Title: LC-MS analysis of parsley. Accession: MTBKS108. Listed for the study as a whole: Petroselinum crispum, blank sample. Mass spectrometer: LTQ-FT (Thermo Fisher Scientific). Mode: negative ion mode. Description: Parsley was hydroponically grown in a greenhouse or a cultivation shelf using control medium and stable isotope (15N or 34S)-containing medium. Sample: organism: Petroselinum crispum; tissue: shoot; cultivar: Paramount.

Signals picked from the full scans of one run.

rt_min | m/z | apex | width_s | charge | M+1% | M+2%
45.61 | 573.1834 | 1.9e4 | 15 | - | - | -
45.65 | 421.6288 | 7.6e4 | 12 | 2 | 30 | -
45.65 | 1045.3421 | 6.9e4 | 13 | 1 | 51 | 24
45.65 | 843.2294 | 6.4e4 | 15 | 1 | 41 | -
45.65 | 651.1575 | 5.6e4 | 17 | 1 | 31 | -
45.65 | 122.3692 | 5.3e4 | 15 | - | - | -
45.65 | 581.6033 | 5.1e4 | 11 | - | - | -
45.65 | 901.2680 | 5.1e4 | 13 | 1 | 43 | -
45.65 | 705.1894 | 4.9e4 | 19 | 1 | 36 | -
45.65 | 526.2147 | 4.7e4 | 12 | - | - | -
45.65 | 650.0251 | 4.5e4 | 11 | - | - | -
45.65 | 613.9139 | 3.9e4 | 11 | - | - | -
45.65 | 205.5487 | 3.8e4 | 14 | - | - | -
45.65 | 183.5533 | 3.7e4 | 17 | - | - | -
45.65 | 183.5520 | 3.4e4 | 17 | - | - | -
45.65 | 480.4577 | 3.3e4 | 13 | - | - | -
45.65 | 1029.2751 | 2.8e4 | 13 | 1 | 41 | -
45.65 | 1097.3014 | 2.7e4 | 15 | - | - | -
45.65 | 843.2170 | 2.4e4 | 11 | 1 | 43 | -
45.65 | 552.5238 | 2.4e4 | 15 | - | - | -
45.65 | 411.0849 | 2.2e4 | 22 | 1 | 41 | -
45.65 | 921.2441 | 2.1e4 | 15 | - | - | -
45.65 | 409.2793 | 2.0e4 | 13 | - | - | -
45.65 | 442.0217 | 1.9e4 | 17 | - | - | -
45.65 | 1095.3202 | 1.9e4 | 10 | - | - | -
45.69 | 615.1938 | 1.0e5 | 19 | 1 | 28 | -
45.69 | 300.4402 | 9.7e4 | 11 | - | - | -
45.69 | 411.5974 | 8.6e4 | 15 | - | - | -
45.69 | 469.1272 | 8.1e4 | 18 | - | - | -
45.69 | 450.6496 | 7.9e4 | 13 | - | - | -
45.69 | 1235.2988 | 7.4e4 | 15 | 1 | 49 | -
45.69 | 1103.3845 | 7.3e4 | 13 | 1 | 56 | -
45.69 | 411.6041 | 7.2e4 | 15 | 2 | 26 | -
45.69 | 1223.2974 | 7.2e4 | 15 | 1 | 55 | 28
45.69 | 581.5932 | 6.1e4 | 26 | - | - | -
45.69 | 450.6574 | 5.9e4 | 13 | 2 | 30 | -
45.69 | 137.0328 | 5.8e4 | 15 | - | - | -
45.69 | 1117.2913 | 4.7e4 | 15 | 1 | 38 | -
45.69 | 613.9031 | 4.6e4 | 26 | - | - | -
45.69 | 470.1316 | 4.5e4 | 18 | - | - | -
45.69 | 1129.3288 | 4.1e4 | 15 | 1 | 64 | -
45.69 | 480.4465 | 4.1e4 | 31 | - | - | -
45.69 | 824.1742 | 4.0e4 | 16 | - | - | -
45.69 | 690.6375 | 3.7e4 | 16 | - | - | -
45.69 | 552.5130 | 3.6e4 | 36 | - | - | -
45.69 | 885.3037 | 3.1e4 | 21 | 1 | 44 | -
45.69 | 442.0124 | 3.0e4 | 9 | - | - | -
45.69 | 850.0081 | 2.7e4 | 31 | - | - | -
45.69 | 274.7393 | 2.6e4 | 13 | - | - | -
45.69 | 409.2724 | 2.5e4 | 41 | - | - | -
45.69 | 881.2785 | 2.5e4 | 15 | 1 | 42 | -
45.69 | 176.2524 | 2.5e4 | 14 | - | - | -
45.69 | 502.2869 | 2.0e4 | 51 | - | - | -
45.69 | 381.0467 | 2.0e4 | 31 | - | - | -
45.69 | 451.1512 | 1.9e4 | 11 | - | - | -
45.69 | 356.4632 | 1.8e4 | 41 | - | - | -
45.73 | 1281.3401 | 7.2e4 | 13 | 1 | 55 | -
45.73 | 621.1473 | 6.4e4 | 15 | 1 | 30 | -
45.73 | 1371.4458 | 6.1e4 | 14 | 1 | 72 | -
45.73 | 1175.3337 | 4.9e4 | 11 | 1 | 63 | -
45.73 | 649.9984 | 4.6e4 | 22 | - | - | -
45.73 | 526.1932 | 4.4e4 | 17 | - | - | -
45.73 | 205.5469 | 3.2e4 | 11 | - | - | -
45.73 | 220.3150 | 3.2e4 | 9 | - | - | -
45.73 | 883.2134 | 2.9e4 | 11 | - | - | -
45.73 | 759.2061 | 2.5e4 | 15 | - | - | -
45.73 | 220.3133 | 2.3e4 | 14 | - | - | -
45.73 | 469.1143 | 2.3e4 | 18 | - | - | -
45.73 | 469.1483 | 2.1e4 | 16 | - | - | -
45.73 | 1005.4559 | 1.8e4 | 15 | - | - | -
45.76 | 1409.4253 | 7.0e4 | 11 | 1 | 66 | -
45.76 | 581.5829 | 5.9e4 | 15 | - | - | -
45.76 | 235.0696 | 4.8e4 | 11 | - | - | -
45.76 | 613.8921 | 4.5e4 | 15 | - | - | -
45.76 | 940.2341 | 4.3e4 | 16 | - | - | -
45.76 | 480.4395 | 4.2e4 | 15 | - | - | -
45.76 | 552.5035 | 3.7e4 | 15 | - | - | -
45.76 | 736.6635 | 3.5e4 | 26 | - | - | -
45.76 | 817.2479 | 3.3e4 | 13 | - | - | -
45.76 | 1137.4000 | 3.3e4 | 11 | - | - | -
45.76 | 117.2856 | 3.0e4 | 16 | - | - | -
45.76 | 1079.3582 | 2.8e4 | 13 | 1 | 73 | -
45.76 | 234.8264 | 2.4e4 | 11 | - | - | -
45.76 | 187.8615 | 2.4e4 | 9 | - | - | -
45.76 | 407.1353 | 2.2e4 | 20 | - | - | -
45.76 | 1063.3530 | 2.2e4 | 9 | - | - | -
45.76 | 502.2755 | 2.2e4 | 20 | - | - | -
45.76 | 409.2643 | 2.0e4 | 22 | - | - | -
45.76 | 234.8243 | 2.0e4 | 11 | - | - | -
45.76 | 356.4567 | 1.9e4 | 11 | - | - | -
45.76 | 117.2851 | 1.7e4 | 14 | - | - | -
45.80 | 933.3615 | 6.3e4 | 11 | 1 | 40 | -
45.80 | 526.2006 | 5.9e4 | 22 | - | - | -
45.80 | 650.0072 | 5.4e4 | 39 | - | - | -
45.80 | 875.3193 | 4.6e4 | 13 | 1 | 47 | -
45.80 | 736.6738 | 4.1e4 | 41 | - | - | -
45.80 | 690.6274 | 3.9e4 | 38 | - | - | -
45.80 | 1381.2186 | 3.5e4 | 27 | - | - | -
45.80 | 817.2596 | 3.1e4 | 9 | - | - | -
45.80 | 1104.9878 | 3.0e4 | 27 | - | - | -
45.80 | 442.0059 | 2.8e4 | 13 | - | - | -
45.80 | 849.9953 | 2.6e4 | 18 | - | - | -
45.80 | 667.2560 | 2.6e4 | 15 | - | - | -
45.80 | 409.2680 | 2.4e4 | 9 | - | - | -
45.80 | 326.0968 | 2.2e4 | 16 | - | - | -
45.80 | 789.2880 | 2.2e4 | 34 | - | - | -
45.80 | 347.1039 | 1.9e4 | 15 | - | - | -
45.80 | 347.1169 | 1.9e4 | 18 | - | - | -
45.80 | 156.3795 | 1.8e4 | 20 | - | - | -
45.84 | 516.6411 | 7.0e4 | 9 | - | - | -
45.84 | 487.6204 | 6.0e4 | 9 | - | - | -
45.84 | 469.1244 | 5.3e4 | 18 | - | - | -
45.84 | 516.6522 | 5.1e4 | 9 | - | - | -
45.84 | 1387.3458 | 5.1e4 | 9 | 1 | 86 | -
45.84 | 325.0893 | 5.1e4 | 13 | - | - | -
45.84 | 526.2056 | 4.6e4 | 36 | - | - | -
45.84 | 973.3919 | 4.0e4 | 9 | 1 | 57 | -
45.84 | 487.6303 | 3.4e4 | 11 | - | - | -
45.84 | 480.4501 | 3.3e4 | 22 | - | - | -
45.84 | 915.3512 | 3.0e4 | 13 | 1 | 48 | -
45.84 | 1075.3320 | 2.1e4 | 9 | - | - | -
45.84 | 1034.2469 | 1.9e4 | 11 | - | - | -
45.84 | 442.0160 | 1.9e4 | 30 | - | - | -
45.88 | 769.1912 | 9.8e4 | 30 | 2 | 60 | -
45.88 | 798.2128 | 6.7e4 | 11 | 2 | 88 | -
45.88 | 1286.8411 | 4.8e4 | 9 | - | - | -
45.88 | 1257.8195 | 2.9e4 | 7 | - | - | -
45.88 | 1315.3581 | 2.5e4 | 13 | - | - | -
45.88 | 1017.2885 | 1.8e4 | 13 | 1 | 91 | -
45.91 | 281.5704 | 8.0e4 | 9 | - | - | -
45.91 | 981.3262 | 6.1e4 | 45 | 1 | 59 | 18
45.91 | 549.2562 | 5.3e4 | 15 | - | - | -
45.91 | 503.2507 | 2.3e4 | 15 | - | - | -
45.95 | 605.1882 | 3.1e4 | 23 | - | - | -
45.95 | 845.4397 | 2.2e4 | 11 | - | - | -
45.95 | 304.5726 | 1.9e4 | 6 | - | - | -
45.98 | 1316.6769 | 2.8e4 | 18 | - | - | -
45.98 | 931.2524 | 1.9e4 | 25 | - | - | -
46.02 | 1129.7939 | 3.0e4 | 27 | - | - | -
46.02 | 1169.3361 | 3.0e4 | 23 | 1 | 87 | 30
46.02 | 1315.3396 | 2.5e4 | 19 | 3 | 205 | -
46.02 | 1460.0611 | 2.0e4 | 16 | - | - | -
46.02 | 563.8920 | 1.8e4 | 23 | - | - | -
46.02 | 1163.2650 | 1.7e4 | 21 | 1 | 78 | -
46.02 | 1176.3030 | 1.7e4 | 18 | - | - | -
46.05 | 599.1176 | 4.7e4 | 27 | 1 | 26 | 25
46.05 | 431.1563 | 4.2e4 | 18 | 1 | 21 | -
46.05 | 847.2197 | 3.5e4 | 27 | - | - | -
46.05 | 331.7774 | 3.2e4 | 16 | 3 | 35 | -
46.05 | 497.6624 | 2.1e4 | 16 | 2 | 39 | -
46.05 | 442.0004 | 2.0e4 | 11 | - | - | -
46.05 | 1104.9715 | 1.9e4 | 19 | - | - | -
46.05 | 497.6528 | 1.7e4 | 14 | - | - | -
46.09 | 669.2406 | 9.9e4 | 23 | 1 | 39 | -
46.09 | 863.3194 | 9.6e4 | 16 | 1 | 36 | 10
46.09 | 563.6426 | 7.6e4 | 27 | 1 | 12 | -
46.09 | 433.1719 | 6.2e4 | 18 | 1 | 25 | -
46.09 | 1061.2976 | 4.5e4 | 15 | 2 | 70 | -
46.09 | 626.1364 | 4.2e4 | 25 | - | - | -
46.09 | 627.1329 | 3.6e4 | 23 | - | - | -
46.09 | 375.7711 | 2.8e4 | 25 | 3 | 85 | -
46.09 | 1459.7293 | 1.9e4 | 12 | 1 | 60 | -
46.09 | 697.1621 | 1.9e4 | 29 | - | - | -
46.13 | 375.7743 | 5.2e4 | 25 | 3 | 45 | -
46.13 | 1343.3707 | 4.7e4 | 19 | 2 | 118 | -
46.13 | 203.0522 | 3.3e4 | 16 | - | - | -
46.13 | 563.6573 | 3.1e4 | 25 | 2 | 61 | -
46.13 | 932.2549 | 1.7e4 | 14 | - | - | -
46.18 | 1130.2960 | 7.2e4 | 30 | 1 | 25 | -
46.18 | 563.1251 | 6.0e4 | 23 | - | - | -
46.18 | 899.2826 | 4.5e4 | 21 | 1 | 50 | -
46.18 | 895.3808 | 3.1e4 | 15 | - | - | -
46.18 | 911.2518 | 2.8e4 | 17 | - | - | -
46.18 | 1233.3880 | 2.5e4 | 23 | 1 | 59 | -
46.18 | 281.7452 | 1.7e4 | 12 | - | - | -
46.22 | 463.2190 | 7.5e4 | 14 | 1 | 26 | -
46.22 | 841.4081 | 3.4e4 | 16 | 1 | 40 | -
46.22 | 1381.2410 | 2.9e4 | 19 | - | - | -
46.22 | 1027.3670 | 2.7e4 | 12 | - | - | -
46.22 | 1105.0069 | 2.4e4 | 25 | - | - | -
46.22 | 1077.3275 | 2.1e4 | 12 | 2 | 81 | -
46.22 | 875.3184 | 2.1e4 | 14 | - | - | -
46.22 | 631.1520 | 2.1e4 | 17 | - | - | -
46.26 | 304.5730 | 4.9e4 | 25 | - | - | -
46.26 | 526.2103 | 4.6e4 | 16 | - | - | -
46.26 | 650.0172 | 4.2e4 | 16 | - | - | -
46.26 | 1073.3734 | 3.6e4 | 14 | 1 | 66 | -
46.26 | 480.4528 | 3.2e4 | 14 | - | - | -
46.26 | 736.6836 | 3.1e4 | 19 | - | - | -
46.26 | 304.5769 | 2.8e4 | 32 | - | - | -
46.26 | 690.6437 | 2.8e4 | 51 | - | - | -
46.26 | 552.5218 | 2.6e4 | 21 | - | - | -
46.26 | 567.3388 | 2.4e4 | 14 | - | - | -
46.26 | 975.4667 | 2.2e4 | 14 | 1 | 46 | -
46.26 | 1017.3467 | 2.0e4 | 11 | - | - | -
46.26 | 1217.3567 | 1.9e4 | 14 | - | - | -
46.26 | 442.0184 | 1.9e4 | 30 | - | - | -
46.26 | 868.2169 | 1.9e4 | 25 | 2 | 95 | -
46.30 | 859.2307 | 4.6e4 | 18 | - | - | -
46.30 | 269.0460 | 4.0e4 | 36 | - | - | -
46.30 | 282.0719 | 3.5e4 | 29 | - | - | -
46.30 | 713.2606 | 2.4e4 | 14 | - | - | -
46.30 | 511.2403 | 1.9e4 | 14 | - | - | -
46.33 | 1051.3311 | 6.9e4 | 15 | 1 | 45 | -
46.33 | 695.3498 | 6.9e4 | 15 | 1 | 30 | -
46.33 | 1037.3510 | 4.2e4 | 22 | 1 | 48 | 22
46.33 | 979.3107 | 3.6e4 | 20 | 1 | 46 | -
46.33 | 1341.3546 | 3.0e4 | 11 | 2 | 125 | -
46.33 | 607.2036 | 2.8e4 | 15 | - | - | -
46.33 | 723.1413 | 2.7e4 | 13 | - | - | -
46.33 | 679.1525 | 2.3e4 | 15 | 1 | 32 | -
46.33 | 891.3514 | 2.2e4 | 13 | 1 | 51 | -
46.33 | 827.2046 | 2.2e4 | 11 | - | - | -
46.33 | 1171.3533 | 2.1e4 | 11 | 1 | 69 | -
46.33 | 893.3301 | 1.9e4 | 11 | - | - | -
46.37 | 565.2293 | 4.9e4 | 15 | 1 | 25 | -
46.37 | 831.2931 | 4.4e4 | 13 | 1 | 36 | -
46.37 | 871.1941 | 4.2e4 | 15 | 1 | 45 | -
46.37 | 1059.2812 | 3.8e4 | 13 | 2 | 119 | -
46.37 | 581.6075 | 3.6e4 | 13 | - | - | -
46.37 | 526.2226 | 3.3e4 | 13 | - | - | -
46.37 | 650.0360 | 3.1e4 | 24 | - | - | -
46.37 | 736.6971 | 2.4e4 | 24 | 2 | 55 | -
46.37 | 690.6546 | 2.4e4 | 36 | - | - | -
46.37 | 341.1245 | 2.3e4 | 15 | - | - | -
46.37 | 480.4643 | 2.2e4 | 43 | - | - | -
46.37 | 552.5323 | 2.1e4 | 16 | - | - | -
46.37 | 901.2054 | 2.0e4 | 13 | 1 | 46 | -
46.37 | 851.2257 | 1.8e4 | 11 | - | - | -
46.40 | 781.1833 | 6.0e4 | 19 | 1 | 42 | -
46.40 | 609.2193 | 4.0e4 | 17 | 1 | 26 | -
46.40 | 839.2257 | 4.0e4 | 19 | 1 | 47 | -
46.40 | 1173.3683 | 3.7e4 | 13 | 1 | 69 | -
46.40 | 801.2257 | 3.0e4 | 15 | 1 | 54 | -
46.40 | 526.2151 | 2.8e4 | 58 | - | - | -
46.40 | 801.2833 | 1.9e4 | 11 | - | - | -
46.40 | 495.6468 | 1.9e4 | 15 | 2 | 36 | -
46.40 | 480.4585 | 1.8e4 | 37 | - | - | -
46.40 | 1105.0295 | 1.7e4 | 26 | - | - | -
46.44 | 427.1251 | 6.0e4 | 17 | 1 | 20 | -
46.44 | 677.3425 | 5.3e4 | 15 | 1 | 33 | -
46.44 | 769.3865 | 5.0e4 | 45 | 1 | 35 | -
46.44 | 611.1986 | 3.8e4 | 15 | 1 | 21 | -
46.44 | 769.2560 | 3.6e4 | 11 | 1 | 44 | -
46.44 | 915.3154 | 3.2e4 | 13 | 1 | 45 | 28
46.44 | 179.0712 | 2.9e4 | 17 | - | - | -
46.44 | 597.1829 | 2.1e4 | 13 | - | - | -
46.44 | 841.2045 | 1.9e4 | 13 | 1 | 45 | -
46.44 | 1229.3579 | 1.8e4 | 11 | 1 | 60 | -
46.48 | 489.1984 | 7.0e4 | 21 | 1 | 31 | -
46.48 | 845.3095 | 5.0e4 | 15 | 1 | 43 | -
46.48 | 429.1407 | 5.0e4 | 15 | 1 | 16 | -
46.48 | 859.2883 | 3.5e4 | 21 | 1 | 49 | -
46.48 | 843.2934 | 2.7e4 | 15 | 1 | 36 | -
46.48 | 581.6251 | 2.3e4 | 17 | - | - | -
46.48 | 767.2258 | 2.3e4 | 15 | 1 | 50 | -
46.48 | 179.0718 | 2.2e4 | 22 | - | - | -
46.48 | 526.2328 | 2.2e4 | 17 | - | - | -
46.48 | 373.1873 | 2.1e4 | 20 | - | - | -
46.48 | 893.4030 | 1.9e4 | 15 | 1 | 47 | -
46.48 | 565.1931 | 1.9e4 | 15 | - | - | -
46.48 | 847.2325 | 1.9e4 | 11 | - | - | -
46.48 | 650.0490 | 1.8e4 | 15 | - | - | -
46.48 | 781.3499 | 1.8e4 | 22 | 1 | 57 | -
46.48 | 1142.2957 | 1.7e4 | 13 | 2 | 178 | -
46.51 | 871.3244 | 5.5e4 | 10 | 1 | 49 | -
46.51 | 443.1927 | 4.8e4 | 13 | 1 | 26 | -
46.51 | 465.2711 | 4.6e4 | 18 | 1 | 26 | -
46.51 | 860.2204 | 4.2e4 | 13 | 2 | 82 | -
46.51 | 197.7202 | 2.2e4 | 6 | - | - | -
46.54 | 697.2654 | 3.5e4 | 18 | 1 | 45 | -
46.54 | 881.2359 | 3.2e4 | 29 | 1 | 52 | -
46.54 | 581.6143 | 2.2e4 | 17 | - | - | -
46.58 | 1203.3054 | 8.0e4 | 19 | 1 | 61 | 26
46.58 | 1011.3359 | 4.6e4 | 17 | 1 | 45 | 29
46.58 | 767.3712 | 3.3e4 | 25 | - | - | -
46.58 | 875.2254 | 3.2e4 | 13 | 1 | 39 | -
46.58 | 1011.2413 | 2.9e4 | 19 | 1 | 52 | 15
46.58 | 1157.8038 | 2.8e4 | 17 | 1 | 50 | -
46.58 | 1025.3151 | 2.3e4 | 17 | 1 | 42 | 25
46.58 | 695.2502 | 2.0e4 | 16 | - | - | -
46.58 | 340.4378 | 1.8e4 | 11 | - | - | -
46.62 | 197.7202 | 7.8e4 | 9 | - | - | -
46.62 | 296.5758 | 4.7e4 | 17 | 2 | 19 | -
46.62 | 296.5791 | 4.6e4 | 17 | - | - | -
46.62 | 633.2405 | 2.1e4 | 15 | - | - | -
46.62 | 1059.4300 | 1.7e4 | 13 | 1 | 55 | -
46.66 | 319.5782 | 2.6e4 | 13 | - | - | -
46.66 | 213.0560 | 2.5e4 | 13 | - | - | -
46.66 | 1469.3841 | 2.2e4 | 11 | 2 | 99 | -
46.66 | 656.1463 | 2.1e4 | 15 | - | - | -
46.66 | 616.6547 | 1.8e4 | 9 | 2 | 51 | -
46.66 | 319.5826 | 1.7e4 | 15 | - | - | -
46.70 | 1137.3315 | 5.7e4 | 13 | 1 | 57 | 17
46.70 | 591.2662 | 5.0e4 | 17 | 1 | 28 | -
46.70 | 897.2673 | 3.5e4 | 21 | 1 | 44 | -
46.70 | 1172.3066 | 2.3e4 | 13 | 2 | 158 | -
46.70 | 613.8925 | 1.9e4 | 12 | - | - | -
46.73 | 1005.2524 | 5.6e4 | 29 | 1 | 48 | 16
46.73 | 325.0933 | 5.5e4 | 8 | - | - | -
46.73 | 605.1881 | 4.6e4 | 18 | 1 | 35 | -
46.73 | 1187.3690 | 2.3e4 | 12 | 1 | 68 | -
46.73 | 1199.3466 | 2.1e4 | 12 | 1 | 58 | -
46.73 | 1107.3196 | 1.8e4 | 14 | 1 | 79 | -
46.76 | 697.3649 | 7.9e4 | 22 | 1 | 40 | -
46.76 | 703.2820 | 2.8e4 | 14 | 1 | 32 | -
46.76 | 655.2555 | 2.5e4 | 39 | 1 | 45 | -
46.79 | 549.2195 | 5.2e4 | 14 | 1 | 33 | -
46.79 | 939.2778 | 4.1e4 | 13 | 1 | 49 | -
46.79 | 187.7166 | 2.3e4 | 16 | - | - | -
46.79 | 931.2156 | 2.2e4 | 11 | 1 | 53 | -
46.82 | 367.1038 | 7.5e4 | 18 | - | - | -
46.82 | 1033.2830 | 6.8e4 | 16 | 1 | 50 | 17
46.82 | 901.2052 | 3.0e4 | 16 | 1 | 35 | -
46.86 | 1229.2846 | 5.1e4 | 12 | 1 | 59 | 24
46.86 | 931.4405 | 3.2e4 | 31 | 1 | 48 | -
46.86 | 1135.2794 | 3.1e4 | 12 | 1 | 66 | -
46.86 | 526.2096 | 2.1e4 | 15 | - | - | -
46.86 | 665.1198 | 2.0e4 | 12 | - | - | -
46.89 | 332.5677 | 2.9e4 | 10 | - | - | -
46.89 | 1331.2801 | 2.4e4 | 8 | 1 | 61 | 32
46.89 | 911.2181 | 2.2e4 | 12 | 2 | 55 | -
46.89 | 613.9254 | 1.9e4 | 19 | - | - | -
46.89 | 767.2047 | 1.9e4 | 14 | 1 | 28 | -
46.89 | 332.5724 | 1.8e4 | 10 | - | - | -
46.89 | 933.2674 | 1.7e4 | 16 | 1 | 52 | -
46.92 | 487.1826 | 3.7e4 | 16 | 1 | 30 | -
46.92 | 1208.2968 | 1.9e4 | 8 | 2 | 96 | -
46.95 | 651.1566 | 5.3e4 | 12 | - | - | -
46.95 | 721.3682 | 3.6e4 | 15 | 1 | 24 | -
46.95 | 1259.7948 | 2.2e4 | 8 | 1 | 34 | -
46.99 | 963.2775 | 8.9e4 | 15 | 1 | 51 | 16
46.99 | 1289.3046 | 6.4e4 | 13 | 1 | 61 | 25
46.99 | 1223.3040 | 3.2e4 | 13 | 2 | 136 | -
47.02 | 296.5785 | 1.0e5 | 11 | 2 | 18 | -
47.02 | 296.5758 | 7.7e4 | 24 | 2 | 24 | -
47.02 | 1083.3572 | 6.2e4 | 15 | 1 | 63 | -
47.02 | 581.6143 | 2.5e4 | 19 | - | - | -
47.02 | 1469.3820 | 2.3e4 | 16 | 2 | 148 | -
47.06 | 1484.3886 | 6.7e4 | 12 | 2 | 143 | -
47.06 | 395.7833 | 3.9e4 | 16 | 3 | 57 | -
47.06 | 656.1466 | 3.1e4 | 18 | 1 | 50 | -
47.06 | 198.0548 | 2.8e4 | 14 | - | - | -
47.06 | 297.0771 | 2.6e4 | 16 | - | - | -
47.06 | 629.1279 | 2.1e4 | 24 | 1 | 31 | -
47.06 | 1172.3062 | 1.7e4 | 18 | 2 | 150 | -
47.10 | 299.0565 | 7.3e4 | 20 | 1 | 20 | -
47.10 | 565.3235 | 6.2e4 | 14 | 1 | 30 | -
47.10 | 841.4074 | 6.1e4 | 26 | 1 | 40 | -
47.10 | 593.1332 | 2.5e4 | 22 | - | - | -
47.10 | 519.3179 | 2.3e4 | 14 | 1 | 36 | -
47.10 | 617.2453 | 2.1e4 | 18 | - | - | -
47.10 | 616.6545 | 1.9e4 | 12 | 2 | 57 | -
47.14 | 613.9065 | 2.0e4 | 12 | - | - | -
47.18 | 783.3656 | 3.4e4 | 51 | - | - | -
47.18 | 371.1715 | 3.1e4 | 25 | - | - | -
47.18 | 581.6012 | 2.6e4 | 31 | - | - | -
47.18 | 1067.3633 | 2.0e4 | 15 | 1 | 46 | -
47.22 | 623.2556 | 3.5e4 | 15 | 1 | 37 | -
47.22 | 1051.3671 | 3.0e4 | 12 | 1 | 50 | -
47.22 | 621.2399 | 2.9e4 | 15 | 1 | 28 | -
47.22 | 575.2716 | 1.7e4 | 18 | 1 | 31 | -
47.25 | 1073.3727 | 9.3e4 | 12 | 1 | 45 | 16
47.25 | 623.1616 | 5.5e4 | 45 | - | - | -
47.25 | 633.1827 | 3.4e4 | 15 | 1 | 45 | -
47.25 | 767.3708 | 3.0e4 | 27 | - | - | -
47.25 | 567.3391 | 2.5e4 | 27 | 1 | 32 | -
47.25 | 575.2352 | 2.1e4 | 15 | - | - | -
47.25 | 415.1611 | 1.8e4 | 29 | - | - | -
47.25 | 521.3335 | 1.8e4 | 18 | - | - | -
47.28 | 1085.3723 | 5.3e4 | 13 | 1 | 54 | 20
47.28 | 1043.3612 | 2.4e4 | 11 | 1 | 44 | -
47.28 | 637.2452 | 2.0e4 | 47 | - | - | -
47.28 | 447.0937 | 2.0e4 | 13 | - | - | -
47.28 | 839.1521 | 1.8e4 | 15 | 1 | 44 | -
47.31 | 899.4132 | 9.0e4 | 11 | 1 | 45 | -
47.31 | 417.2134 | 5.1e4 | 13 | 1 | 19 | -
47.31 | 547.2799 | 3.8e4 | 13 | 1 | 24 | 16
47.31 | 1127.2530 | 2.4e4 | 18 | 1 | 55 | -
47.31 | 971.4345 | 2.4e4 | 11 | 1 | 58 | -
47.31 | 895.3815 | 2.0e4 | 11 | 1 | 38 | -
47.31 | 429.2135 | 1.8e4 | 20 | - | - | -
47.34 | 533.0942 | 5.8e4 | 16 | 1 | 27 | -
47.34 | 835.3610 | 4.7e4 | 15 | 1 | 47 | -
47.34 | 927.4084 | 4.7e4 | 15 | 1 | 38 | -
47.34 | 613.9068 | 1.7e4 | 14 | - | - | -
47.37 | 489.1044 | 6.4e4 | 16 | 1 | 26 | -
47.37 | 855.3877 | 5.6e4 | 15 | 1 | 33 | -
47.37 | 877.4075 | 2.8e4 | 14 | 1 | 49 | -
47.37 | 837.3769 | 2.8e4 | 18 | 1 | 54 | -
47.37 | 781.1831 | 2.5e4 | 16 | 1 | 46 | -
47.37 | 1055.3620 | 2.3e4 | 16 | 1 | 54 | -
47.37 | 791.2770 | 2.2e4 | 20 | 1 | 57 | -
47.37 | 641.2092 | 2.0e4 | 18 | - | - | -
47.37 | 893.4028 | 1.8e4 | 11 | - | - | -
47.40 | 801.4130 | 3.8e4 | 14 | 1 | 41 | -
47.40 | 1129.3625 | 2.0e4 | 14 | 1 | 66 | -
47.43 | 324.5705 | 7.6e4 | 8 | 2 | 49 | -
47.43 | 201.7204 | 6.3e4 | 6 | 3 | 28 | -
47.43 | 1049.2426 | 5.4e4 | 14 | 1 | 52 | 15
